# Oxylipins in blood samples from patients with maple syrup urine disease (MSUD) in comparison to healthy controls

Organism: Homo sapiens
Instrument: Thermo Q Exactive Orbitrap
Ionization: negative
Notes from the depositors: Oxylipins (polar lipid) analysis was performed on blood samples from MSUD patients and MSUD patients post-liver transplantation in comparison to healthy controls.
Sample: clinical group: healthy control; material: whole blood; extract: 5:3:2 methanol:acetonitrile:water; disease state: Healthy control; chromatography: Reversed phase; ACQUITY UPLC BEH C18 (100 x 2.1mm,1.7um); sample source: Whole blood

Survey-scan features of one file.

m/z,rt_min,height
623.165,4.84,1.4e5
392.258,4.84,1.1e5
592.326,4.84,9.2e4
481.236,4.84,6.6e4
627.161,4.84,6.5e4
406.273,4.84,5.4e4
249.150,4.85,2.3e5
624.352,4.85,1.3e5
436.284,4.85,1.2e5
367.246,4.85,6.5e4
694.430,4.85,6.4e4
365.270,4.85,4.7e5
393.172,4.85,2.5e5
507.273,4.85,2.1e5
588.254,4.85,1.2e5
512.336,4.85,1.0e5
510.237,4.85,5.7e4
578.310,4.85,5.3e4
634.334,4.86,1.9e5
225.007,4.86,8.6e4
447.064,4.87,3.1e5
463.344,4.87,1.6e5
556.318,4.87,1.4e5
183.012,4.87,1.2e5
481.353,4.87,1.1e5
257.212,4.87,1.1e5
506.324,4.87,1.1e5
504.274,4.87,7.6e4
720.388,4.87,6.5e4
108.995,4.87,6.4e4
507.351,4.87,5.6e4
624.292,4.87,8.2e4
613.264,4.88,9.1e4
648.375,4.88,6.8e4
654.310,4.88,2.6e5
584.356,4.88,1.9e5
557.320,4.88,1.7e5
692.415,4.88,1.3e5
588.308,4.88,9.2e4
650.369,4.88,8.4e4
409.237,4.88,6.2e4
602.366,4.88,5.7e4
540.675,4.88,5.6e4
496.268,4.89,3.8e5
135.084,4.89,2.6e5
552.295,4.89,1.1e5
201.940,4.89,8.9e4
224.069,4.89,8.7e4
693.997,4.89,7.5e4
135.334,4.89,7.3e4
394.273,4.89,7.1e4
518.288,4.89,6.5e4
617.064,4.89,5.4e4
198.941,4.89,9.1e4
369.301,4.89,8.1e4
566.311,4.90,4.1e5
648.349,4.90,5.4e4
460.284,4.91,3.1e5
204.940,4.91,1.4e5
239.165,4.91,1.2e5
271.228,4.91,1.3e5
495.747,4.91,8.9e4
571.288,4.92,4.2e5
592.296,4.92,3.4e5
554.287,4.92,5.6e4
457.236,4.92,5.1e5
612.260,4.92,2.3e5
367.216,4.92,6.6e4
704.414,4.92,6.3e4
580.326,4.92,6.2e4
591.352,4.92,6.1e4
570.342,4.92,5.6e4
389.270,4.92,5.4e4
676.306,4.93,3.0e5
476.278,4.93,2.5e5
422.268,4.93,2.4e5
670.290,4.93,1.3e5
598.290,4.93,1.1e5
202.939,4.93,1.1e5
656.378,4.93,7.1e4
572.337,4.93,4.3e5
269.212,4.93,3.1e5
621.305,4.93,1.6e5
552.332,4.93,9.1e4
698.425,4.93,8.9e4
393.172,4.93,8.8e4
664.384,4.93,8.6e4
226.966,4.93,7.3e4
662.402,4.93,5.9e4
632.396,4.93,5.4e4
299.259,4.94,4.3e5
570.284,4.94,1.4e5
652.384,4.94,1.2e5
536.300,4.94,1.0e5
319.228,4.94,8.1e4
668.415,4.94,5.3e4
650.404,4.95,3.5e5
225.186,4.95,1.9e5
434.268,4.95,1.5e5
424.284,4.95,9.9e4
372.258,4.95,9.1e4
249.186,4.95,8.8e4
546.283,4.96,3.8e5
493.305,4.96,9.7e4
720.446,4.96,8.9e4
685.321,4.96,8.9e4
706.430,4.96,7.0e4
662.368,4.96,7.0e4
596.297,4.96,6.7e4
433.236,4.97,5.2e5
281.248,4.97,2.0e5
323.259,4.97,1.7e5
778.469,4.97,1.0e5
325.168,4.97,5.5e4
616.362,4.98,3.9e5
592.326,4.98,2.7e5
594.342,4.98,2.7e5
588.254,4.98,2.4e5
113.070,4.98,1.8e5
554.346,4.98,1.7e5
552.204,4.98,1.7e5
582.236,4.98,1.5e5
550.254,4.98,1.3e5
341.270,4.98,1.2e5
510.236,4.98,8.9e4
196.037,4.98,5.9e4
536.240,4.98,5.8e4
568.326,4.98,9.7e4
680.325,4.98,8.5e4
690.399,4.98,8.0e4
669.297,4.98,6.3e4
431.317,4.99,3.9e5
620.322,4.99,6.5e4
578.310,4.99,6.4e4
696.304,4.99,5.8e4
618.310,4.99,1.3e5
606.341,4.99,7.6e4
517.390,5.00,2.2e5
610.373,5.00,1.7e5
682.430,5.00,1.7e5
702.322,5.00,1.2e5
638.277,5.00,7.3e4
299.202,5.00,8.4e4
275.202,5.02,2.4e5
690.435,5.02,6.3e4
666.399,5.02,3.7e5
480.311,5.02,3.7e5
564.331,5.02,1.5e5
518.250,5.02,1.4e5
545.277,5.02,7.8e4
483.252,5.02,7.3e4
356.187,5.02,5.5e4
409.236,5.02,5.3e4
492.220,5.03,4.7e5
608.357,5.03,1.9e5
189.007,5.03,1.9e5
403.195,5.03,1.3e5
732.408,5.03,1.3e5
676.420,5.03,1.1e5
483.370,5.03,9.2e4
529.730,5.03,8.7e4
372.258,5.03,8.2e4
620.357,5.03,7.5e4
299.259,5.03,2.1e5
506.234,5.03,2.1e5
479.336,5.03,1.9e5
485.212,5.03,1.5e5
346.993,5.03,1.3e5
594.305,5.03,7.4e4
639.277,5.04,1.1e5
519.320,5.04,6.4e4
596.297,5.05,4.9e5
480.274,5.05,1.3e5
476.244,5.05,6.3e4
584.357,5.05,1.9e5
576.331,5.06,4.4e5
669.326,5.06,1.9e5
281.248,5.06,3.8e5
576.268,5.06,1.4e5
578.219,5.06,1.2e5
119.574,5.06,1.1e5
536.254,5.06,1.0e5
505.226,5.06,9.1e4
178.887,5.06,8.0e4
562.256,5.06,7.5e4
557.290,5.06,5.4e4
494.289,5.07,1.1e5
608.253,5.07,1.1e5
491.212,5.07,5.7e4
614.269,5.08,2.7e5
592.274,5.08,1.1e5
634.373,5.08,1.1e5
669.297,5.08,1.0e5
540.296,5.08,7.3e4
491.374,5.08,6.8e4
491.230,5.08,5.3e4
441.359,5.08,9.8e4
457.353,5.08,5.4e4
594.379,5.09,1.4e5
504.310,5.09,8.0e4
